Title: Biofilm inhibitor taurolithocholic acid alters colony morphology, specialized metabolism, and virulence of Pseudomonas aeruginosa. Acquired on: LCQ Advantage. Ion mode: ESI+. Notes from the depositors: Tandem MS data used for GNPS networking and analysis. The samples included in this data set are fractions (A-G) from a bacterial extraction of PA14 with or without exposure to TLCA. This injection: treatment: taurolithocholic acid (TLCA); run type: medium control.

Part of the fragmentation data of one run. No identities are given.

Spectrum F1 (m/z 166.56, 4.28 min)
56.50	9
82.61	8
83.54	9
104.84	43
120.00	14
120.85	7
124.95	10
134.72	19
138.69	14
147.20	11
148.52	100
152.49	52
163.22	6
164.55	15
166.77	12

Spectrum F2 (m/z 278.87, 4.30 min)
148.94	69
166.49	34
204.63	100
218.68	20
250.74	17
251.58	5
260.52	4
264.34	12

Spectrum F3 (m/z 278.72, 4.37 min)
148.96	82
165.14	15
166.78	100
186.31	21
188.45	29
203.64	23
204.51	86
232.71	17
243.05	16
260.58	8
263.94	8
278.83	13

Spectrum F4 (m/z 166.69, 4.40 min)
80.72	10
94.79	15
104.60	20
105.71	8
106.76	27
109.11	6
119.82	32
122.76	15
130.47	27
132.64	16
133.35	9
134.01	9
138.41	37
139.03	15
148.77	100
149.72	24
150.39	63
152.44	100
166.76	73

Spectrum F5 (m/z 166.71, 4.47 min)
92.64	6
105.94	4
122.56	8
134.76	8
138.87	6
148.68	78
150.07	16
152.39	100
166.77	32

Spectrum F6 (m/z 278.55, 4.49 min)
145.05	7
148.79	55
162.74	7
165.96	11
166.69	40
203.65	26
204.61	100
222.64	14
229.49	7
233.28	6
242.73	8
248.91	24
260.87	30
261.65	15

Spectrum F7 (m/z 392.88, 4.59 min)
112.69	8
148.97	100
149.90	68
150.78	12
163.09	6
166.62	51
167.69	36
168.75	4
260.21	7
261.14	38
277.93	6
278.86	62
279.75	75
280.72	13

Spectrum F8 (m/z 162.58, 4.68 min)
88.74	54
94.87	25
101.75	9
104.88	36
106.56	99
116.91	75
118.64	26
130.69	44
131.77	40
135.71	14
144.15	77
144.92	51
147.72	66
162.96	100

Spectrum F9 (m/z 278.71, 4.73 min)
140.95	10
148.83	42
166.64	10
204.61	100
222.67	8
232.76	4
246.47	4
250.22	6
259.88	11

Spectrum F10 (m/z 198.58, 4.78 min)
85.65	40
88.53	11
98.90	7
100.73	5
109.50	32
112.47	12
113.88	48
130.45	10
138.69	7
142.90	9
152.98	7
166.60	29
179.66	7
180.82	100
181.73	7
183.58	8
184.68	26
198.61	14

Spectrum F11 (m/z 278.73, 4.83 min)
112.18	5
148.97	50
166.52	42
204.56	100
234.82	11
250.43	23
263.64	30

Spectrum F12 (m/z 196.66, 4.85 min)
88.81	5
112.89	20
149.85	7
150.84	5
162.96	15
163.61	100
164.43	13
168.85	21
177.96	11
178.82	49
180.79	6
181.41	83
182.50	13
196.60	29
